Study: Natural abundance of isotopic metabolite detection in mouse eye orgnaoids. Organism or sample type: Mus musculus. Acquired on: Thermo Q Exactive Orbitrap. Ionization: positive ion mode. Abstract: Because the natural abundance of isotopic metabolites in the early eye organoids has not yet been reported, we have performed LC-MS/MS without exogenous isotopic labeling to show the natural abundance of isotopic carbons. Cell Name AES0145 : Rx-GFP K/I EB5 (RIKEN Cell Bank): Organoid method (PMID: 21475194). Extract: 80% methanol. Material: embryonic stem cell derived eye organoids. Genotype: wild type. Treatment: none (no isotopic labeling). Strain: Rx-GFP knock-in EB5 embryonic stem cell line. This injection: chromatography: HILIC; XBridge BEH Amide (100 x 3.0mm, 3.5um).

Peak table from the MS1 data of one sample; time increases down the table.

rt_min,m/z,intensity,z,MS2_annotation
3.14,363.256,8.4e5,-,
3.14,282.279,7.4e5,1,
3.16,432.237,5.4e7,1,
3.16,415.211,2.2e7,1,
3.16,453.167,6.0e6,1,
3.16,165.051,5.8e6,-,
3.16,532.384,2.9e6,1,
3.16,437.193,2.2e6,1,
3.16,119.085,1.7e6,-,
3.16,553.313,1.5e6,1,
3.16,493.313,1.1e6,1,
3.16,512.415,8.9e5,-,
3.16,281.138,8.6e5,-,
3.19,387.180,4.7e7,1,C22H27O6+
3.19,83.060,1.4e7,-,
3.19,272.258,6.9e6,1,C16H34NO2+
3.19,236.113,4.0e6,1,
3.19,818.408,1.7e6,1,
3.19,356.261,1.4e6,1,
3.19,576.409,1.3e6,1,
3.19,159.065,1.2e6,-,
3.19,597.338,1.1e6,1,
3.19,344.261,8.0e5,-,
3.19,358.277,7.7e5,-,
3.19,404.179,7.7e5,-,
3.19,537.339,7.4e5,-,
3.22,404.206,1.1e8,1,C22H30NO6+
3.22,425.135,1.2e7,1,
3.22,409.161,3.9e6,1,
3.22,387.190,3.6e6,1,
3.22,790.376,2.9e6,1,
3.22,267.123,2.6e6,1,
3.22,121.065,1.4e6,-,
3.22,811.305,1.4e6,1,
3.22,445.232,1.4e6,1,
3.22,330.246,1.2e6,1,
3.22,105.070,1.2e6,-,
3.22,620.434,8.3e5,-,
3.22,850.247,7.9e5,1,
3.27,279.093,2.1e6,1,
3.30,288.253,1.4e7,1,Lauryl diethanolamide; C16H33NO3 [M+H]+
3.30,208.138,5.1e6,-,
3.30,393.266,1.3e6,-,
3.30,84.044,7.5e5,-,
3.33,316.284,1.8e6,1,
3.33,420.201,1.7e6,1,
3.33,403.174,8.5e5,-,
3.36,83.060,1.2e7,-,
3.38,165.051,6.6e6,-,
3.38,288.199,6.2e6,1,
3.38,316.211,8.0e5,1,
3.41,419.169,9.1e5,1,
3.44,466.175,1.7e6,1,
3.47,123.055,7.4e6,-,Nicotinamide; C6H6N2O [M+H]+
3.47,680.477,2.2e6,1,
3.47,236.169,9.3e5,-,
3.47,122.096,7.8e5,1,
3.49,116.070,3.8e6,-,
3.49,224.128,1.0e6,1,
3.52,132.102,1.1e7,-,C6H14NO2+
3.52,288.289,1.7e6,1,
3.52,260.168,1.1e6,1,
3.55,83.060,1.2e7,-,
3.55,169.076,1.6e6,1,
3.61,165.051,7.5e6,-,
3.61,246.152,2.4e6,-,C12H24NO2S+
3.61,161.071,7.7e5,-,
3.63,832.582,1.2e6,1,
3.63,332.279,8.4e5,-,
3.66,808.581,2.8e6,1,
3.66,806.566,2.7e6,1,PC 38:6; C46H80NO8P [M+H]+
3.66,780.550,1.5e6,1,
3.66,810.596,1.3e6,1,
3.66,834.597,1.1e6,1,
3.66,792.586,9.2e5,1,
3.66,748.523,9.1e5,1,
3.66,794.601,9.0e5,1,
3.66,750.538,8.2e5,1,
3.69,784.581,6.0e6,1,
3.69,756.550,3.0e6,1,
3.69,782.565,2.7e6,1,
3.69,754.534,9.0e5,1,
3.69,744.586,8.2e5,1,
3.72,274.273,2.2e8,1,C16H36NO2+
3.72,290.268,1.5e8,1,C16H36NO3+
3.72,312.362,3.5e7,1,
3.72,368.424,2.2e7,1,C25H54N+
3.72,340.393,9.2e6,1,
3.72,284.331,7.1e6,1,
3.72,258.279,6.4e6,1,
3.72,704.519,6.0e6,1,
3.72,300.289,5.7e6,1,
3.72,524.370,4.8e6,1,
3.72,730.535,4.7e6,1,
3.72,522.354,4.7e6,-,
3.72,394.207,4.1e6,1,
3.72,678.503,3.7e6,1,
3.72,363.219,3.1e6,1,
3.72,302.304,2.2e6,1,
3.72,318.299,2.0e6,1,
3.72,232.254,1.9e6,-,
3.72,332.330,1.9e6,1,
3.72,480.308,1.7e6,-,
3.72,362.235,1.7e6,-,
3.72,497.342,1.5e6,-,
3.72,388.253,1.1e6,-,
3.72,244.227,1.1e6,-,
3.72,288.289,1.1e6,-,
3.72,286.310,1.1e6,-,
3.72,344.227,1.0e6,-,
3.72,390.248,1.0e6,-,
3.72,384.419,1.0e6,-,
3.72,326.377,1.0e6,-,
3.72,552.401,9.9e5,-,
3.72,334.294,9.8e5,-,
3.72,223.123,9.5e5,-,
3.72,246.242,8.8e5,-,
3.72,282.279,8.5e5,-,
3.72,244.263,8.4e5,-,
3.72,432.279,8.4e5,-,
3.72,366.408,7.7e5,-,
3.72,676.487,7.5e5,-,
3.74,718.534,1.6e6,1,
3.74,184.073,9.7e5,-,
3.77,732.551,2.2e7,1,
3.77,758.565,1.7e7,1,PC 34:2; C42H80NO8P [M+H]+
3.77,706.535,6.4e6,1,
3.77,746.565,2.2e6,1,
3.77,744.550,1.7e6,1,
3.77,772.580,1.4e6,1,
3.77,718.571,1.4e6,1,
3.77,703.572,1.0e6,1,
3.77,81.394,9.0e5,-,
3.77,716.519,8.5e5,1,
3.83,77.070,5.3e6,-,
3.86,786.596,1.1e7,1,PC 36:2; C44H84NO8P [M+H]+
3.86,760.580,1.1e7,1,PC 34:1; C42H82NO8P [M+H]+
3.86,136.062,2.1e6,-,
3.86,239.148,1.1e6,1,
3.86,203.223,9.8e5,-,
3.98,77.070,5.1e6,-,
3.98,680.477,1.4e6,1,
4.12,165.051,6.0e6,-,
4.12,195.122,1.3e6,1,
4.12,192.159,8.6e5,1,
4.15,74.060,2.2e6,-,
4.18,123.055,1.1e7,-,
4.24,132.102,1.0e7,-,C6H14NO2+
4.24,165.051,7.1e6,-,
4.24,90.055,3.0e6,-,
4.27,123.055,1.3e7,1,
4.27,77.070,6.6e6,-,
4.27,116.070,4.2e6,-,
4.29,83.060,7.3e6,-,
4.44,217.104,1.1e6,1,
4.47,83.060,8.0e6,-,
4.53,83.060,7.4e6,-,
4.64,83.060,9.6e6,-,
4.75,170.081,1.6e7,-,C8H11NO3 [M+H]+
4.75,86.096,1.7e6,-,C5H12N+
4.78,77.070,8.0e6,-,
4.78,90.055,3.7e6,-,
4.81,123.055,1.3e7,-,
4.81,90.091,1.9e6,-,
4.81,92.089,1.3e6,-,
4.87,83.060,1.0e7,-,
4.92,83.060,1.3e7,-,
5.01,170.081,4.3e7,-,C8H11NO3 [M+H]+
5.01,152.070,1.8e6,-,C8H10NO2+
5.04,122.081,1.2e6,1,
5.07,132.102,1.4e7,-,C6H14NO2+
5.07,81.045,1.9e6,-,
5.09,83.060,1.1e7,-,
5.09,77.070,6.6e6,-,
5.15,170.081,5.7e7,-,C8H11NO3 [M+H]+
5.15,174.131,2.2e6,1,
5.18,64.016,2.1e6,1,
5.18,104.992,1.7e6,-,
5.18,105.042,1.6e6,1,
5.18,94.045,1.6e6,-,
5.20,120.966,7.4e5,-,
5.26,167.093,1.5e6,-,C7H11N4O+
5.29,170.081,5.8e7,1,C8H11NO3 [M+H]+
5.29,83.060,1.2e7,-,
5.29,114.066,1.1e7,-,C4H8N3O+
5.29,165.051,8.0e6,-,
5.29,368.424,1.2e6,1,
5.34,152.070,2.9e6,1,C8H10NO2+
5.37,165.051,9.5e6,-,
5.37,77.070,6.7e6,-,
5.37,230.247,5.1e6,1,
5.43,167.093,3.8e6,-,C7H11N4O+
5.69,167.093,9.0e6,-,C7H11N4O+
5.69,77.070,6.8e6,-,
5.71,146.165,3.4e6,1,spermidine; C7H19N3 [M+H]+
5.71,203.223,1.6e6,1,
5.71,215.223,7.7e5,1,
5.74,83.060,6.1e6,-,
5.83,170.081,4.4e7,-,
5.83,165.051,8.3e6,-,
